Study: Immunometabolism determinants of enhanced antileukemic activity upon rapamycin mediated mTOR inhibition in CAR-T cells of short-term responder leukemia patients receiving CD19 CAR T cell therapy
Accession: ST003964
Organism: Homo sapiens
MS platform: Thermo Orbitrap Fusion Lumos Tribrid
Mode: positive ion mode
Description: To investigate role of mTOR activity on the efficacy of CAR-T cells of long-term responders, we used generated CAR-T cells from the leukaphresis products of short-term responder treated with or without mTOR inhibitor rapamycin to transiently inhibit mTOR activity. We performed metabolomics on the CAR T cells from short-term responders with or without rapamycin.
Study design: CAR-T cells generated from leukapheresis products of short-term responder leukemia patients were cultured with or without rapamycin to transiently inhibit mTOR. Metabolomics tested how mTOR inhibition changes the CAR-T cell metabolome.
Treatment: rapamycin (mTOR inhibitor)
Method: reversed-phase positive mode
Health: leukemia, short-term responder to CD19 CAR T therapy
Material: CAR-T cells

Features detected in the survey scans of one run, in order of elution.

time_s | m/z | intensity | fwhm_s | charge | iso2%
483 | 125.9862 | 9.8e5 | 12 | - | -
486 | 120.0236 | 2.9e5 | 6 | - | -
487 | 141.9787 | 5.3e5 | 98 | - | -
487 | 137.9869 | 6.9e5 | 14 | - | -
487 | 152.0473 | 6.0e5 | 284 | - | -
487 | 217.9596 | 4.4e5 | 88 | - | -
487 | 122.0192 | 3.7e5 | 5 | - | -
488 | 130.9664 | 6.5e5 | 31 | - | -
488 | 130.0079 | 4.6e5 | 16 | - | -
489 | 110.0087 | 3.0e5 | 23 | - | -
489 | 125.9862 | 8.2e5 | 6 | - | -
489 | 132.0036 | 6.0e5 | 11 | - | -
489 | 120.0236 | 2.8e5 | 6 | - | -
490 | 182.9852 | 1.2e6 | 75 | - | -
490 | 128.9508 | 1.0e6 | 53 | - | -
491 | 122.0192 | 4.3e5 | 10 | - | -
492 | 137.1325 | 5.5e5 | 4 | - | -
492 | 158.0029 | 8.1e5 | 33 | - | -
492 | 138.9860 | 6.3e5 | 20 | - | -
493 | 140.9821 | 5.5e5 | 23 | 1 | 7
495 | 236.9388 | 8.2e5 | 97 | - | -
495 | 151.0353 | 3.6e5 | 71 | - | -
495 | 118.0862 | 1.5e6 | 10 | - | -
495 | 123.0804 | 1.1e6 | 17 | - | -
495 | 194.1176 | 8.1e5 | 66 | - | -
497 | 137.1325 | 4.7e5 | 4 | - | -
499 | 137.1325 | 4.9e5 | 7 | - | -
501 | 150.0142 | 4.6e5 | 83 | - | -
501 | 130.0079 | 4.3e5 | 4 | - | -
501 | 120.0236 | 3.3e5 | 10 | - | -
503 | 122.0192 | 4.1e5 | 8 | - | -
505 | 167.9771 | 1.2e6 | 87 | - | -
505 | 132.0036 | 6.2e5 | 42 | - | -
506 | 125.9862 | 7.9e5 | 18 | - | -
506 | 123.0804 | 6.9e5 | 4 | - | -
506 | 137.1325 | 4.6e5 | 8 | - | -
506 | 118.0862 | 1.4e6 | 9 | - | -
506 | 122.0964 | 4.4e5 | 21 | - | -
510 | 122.0192 | 3.4e5 | 3 | - | -
511 | 178.1227 | 1.1e6 | 31 | - | -
511 | 158.0029 | 9.9e5 | 38 | - | -
511 | 120.0236 | 3.2e5 | 4 | - | -
514 | 137.1325 | 4.3e5 | 4 | - | -
514 | 990.3483 | 3.2e5 | 6 | 2 | -
518 | 141.9586 | 1.9e6 | 29 | - | -
518 | 137.1325 | 3.9e5 | 4 | - | -
519 | 128.9507 | 9.7e5 | 39 | - | -
519 | 137.9870 | 7.3e5 | 49 | - | -
519 | 116.9661 | 4.5e5 | 3 | - | -
519 | 120.0236 | 3.2e5 | 6 | - | -
519 | 140.9820 | 4.3e5 | 3 | - | -
519 | 130.0079 | 4.3e5 | 10 | - | -
521 | 130.9664 | 6.3e5 | 34 | - | -
521 | 116.9662 | 4.0e5 | 6 | - | -
523 | 125.9862 | 8.0e5 | 3 | - | -
526 | 122.0193 | 3.5e5 | 7 | - | -
527 | 118.0862 | 1.5e6 | 23 | - | -
527 | 123.0804 | 4.6e5 | 11 | - | -
527 | 116.9662 | 3.6e5 | 5 | - | -
528 | 137.1325 | 4.0e5 | 8 | - | -
529 | 130.0079 | 4.4e5 | 5 | - | -
529 | 151.0965 | 2.7e5 | 120 | - | -
531 | 329.1424 | 1.7e6 | 5 | 1 | 3
533 | 120.0236 | 2.7e5 | 5 | - | -
534 | 145.0353 | 1.0e6 | 53 | - | -
534 | 158.0029 | 9.1e5 | 10 | - | -
534 | 125.9862 | 8.1e5 | 20 | - | -
534 | 123.0804 | 4.1e5 | 9 | - | -
534 | 220.1181 | 1.7e6 | 4 | 1 | -
536 | 140.9820 | 4.0e5 | 4 | - | -
539 | 247.1666 | 9.5e5 | 10 | 1 | -
539 | 137.9871 | 6.5e5 | 10 | - | -
539 | 140.9821 | 3.9e5 | 9 | - | -
540 | 138.0914 | 9.1e5 | 15 | - | -
540 | 137.1325 | 3.5e5 | 10 | - | -
541 | 124.0869 | 2.9e5 | 14 | - | -
543 | 138.9860 | 4.4e5 | 7 | - | -
544 | 123.0403 | 2.6e5 | 35 | - | -
546 | 137.0462 | 3.9e5 | 2 | - | -
548 | 373.1732 | 1.0e6 | 4 | 1 | -
548 | 125.5383 | 4.0e5 | 4 | - | -
548 | 510.1525 | 1.2e6 | 4 | 1 | -
548 | 361.0831 | 5.9e5 | 4 | - | -
548 | 137.0463 | 5.5e5 | 6 | - | -
548 | 365.0934 | 4.9e5 | 6 | 1 | -
548 | 181.0642 | 4.0e5 | 5 | - | -
548 | 304.0870 | 3.9e5 | 5 | - | -
548 | 146.0601 | 3.8e5 | 4 | - | -
548 | 348.1241 | 3.8e5 | 5 | - | -
548 | 342.1069 | 3.5e5 | 4 | - | -
548 | 394.0513 | 3.2e5 | 6 | - | -
549 | 327.1327 | 1.9e6 | 5 | 1 | 10
549 | 329.1214 | 1.7e6 | 4 | - | -
549 | 252.0023 | 1.7e6 | 7 | - | -
549 | 349.0798 | 1.7e6 | 5 | 1 | 6
549 | 495.1880 | 1.6e6 | 4 | - | -
549 | 172.0588 | 1.6e6 | 4 | - | -
549 | 501.1578 | 1.4e6 | 4 | 1 | 7
549 | 256.0391 | 1.2e6 | 7 | - | -
549 | 293.0290 | 8.4e5 | 7 | - | -
